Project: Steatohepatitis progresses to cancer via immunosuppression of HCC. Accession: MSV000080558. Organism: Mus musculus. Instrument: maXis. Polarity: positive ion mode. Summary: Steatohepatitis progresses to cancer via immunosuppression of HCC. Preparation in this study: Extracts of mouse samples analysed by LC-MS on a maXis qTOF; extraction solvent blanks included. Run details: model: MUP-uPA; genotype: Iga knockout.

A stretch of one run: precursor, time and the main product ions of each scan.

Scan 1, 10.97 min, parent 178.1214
91.0497 132
119.0478 88
151.0589 112
160.0841 54
160.1029 68
178.1194 1000

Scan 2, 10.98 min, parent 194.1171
83.0596 115
135.0445 239
194.1197 1000

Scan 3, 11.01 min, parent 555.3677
95.0831 130
107.0831 92
133.0983 118
135.1124 122
149.1289 124
163.1473 99
197.0797 1000
198.0824 103
210.1579 98
223.0957 143
237.1119 223
263.1319 174
279.2672 218
285.1475 131
287.1631 96
359.2942 167
427.3294 250
428.3195 152
478.3260 111
537.3430 257
553.3847 253
555.3698 929

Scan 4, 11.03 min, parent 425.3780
79.0489 98
81.0670 184
95.0841 142
97.0998 101
107.0829 95
123.1166 196
135.1145 128
147.1185 89
149.1303 190
155.0090 116
159.1166 151
161.1260 95
175.1473 140
205.1849 95
211.1505 92
231.2024 128
369.3148 116
387.3570 107
396.2567 92
407.3795 113
408.3746 172
425.3802 1000

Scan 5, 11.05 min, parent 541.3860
161.0920 26
176.1486 23
203.1384 24
219.1311 24
221.1477 26
262.1516 62
277.2183 23
283.2375 30
290.1897 26
300.2903 87
301.2925 49
318.2139 30
326.2656 30
351.2605 24
373.3222 25
523.3968 34
525.3994 23
538.3326 25
538.4187 34
538.4658 25
539.3723 251
541.3846 1000

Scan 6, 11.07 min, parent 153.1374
98.0560 109
107.9566 84
110.0681 68
112.1032 61
153.1370 1000

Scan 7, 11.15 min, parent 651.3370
149.1284 240
168.0647 207
173.1370 207
186.0745 774
204.0849 382
264.2673 963
278.0164 226
283.2826 230
309.2459 226
366.1365 788
367.1463 235
422.0645 203
498.4720 235
541.4574 230
632.6268 240
633.4913 277
648.4306 207
648.4695 341
649.4122 406
649.4543 488
649.5105 424
651.3461 1000

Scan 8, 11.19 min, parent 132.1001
79.9945 19
86.0941 865
87.0982 31
89.9350 21
90.9067 33
97.0063 27
100.0109 14
101.0104 43
106.0116 14
111.0166 41
114.0553 26
116.0128 10
120.0288 36
121.0206 25
121.9651 88
129.0180 23
132.0995 1000

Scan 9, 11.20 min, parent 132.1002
86.0929 799
87.0972 88
89.9342 18
107.0127 21
111.0200 45
115.9631 34
121.9441 23
121.9640 130
132.1001 1000

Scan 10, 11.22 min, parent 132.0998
86.0566 16
86.0936 918
87.0969 29
88.0001 31
88.0998 32
92.9013 26
109.0146 27
110.0177 27
112.0144 52
115.9610 47
116.0663 24
121.0079 25
121.9595 19
127.9527 22
132.1000 1000

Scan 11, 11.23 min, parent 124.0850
78.0311 34
88.0188 23
115.9625 19
124.0848 1000

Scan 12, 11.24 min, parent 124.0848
84.0435 18
107.0468 23
115.9596 19
116.9717 18
124.0846 1000
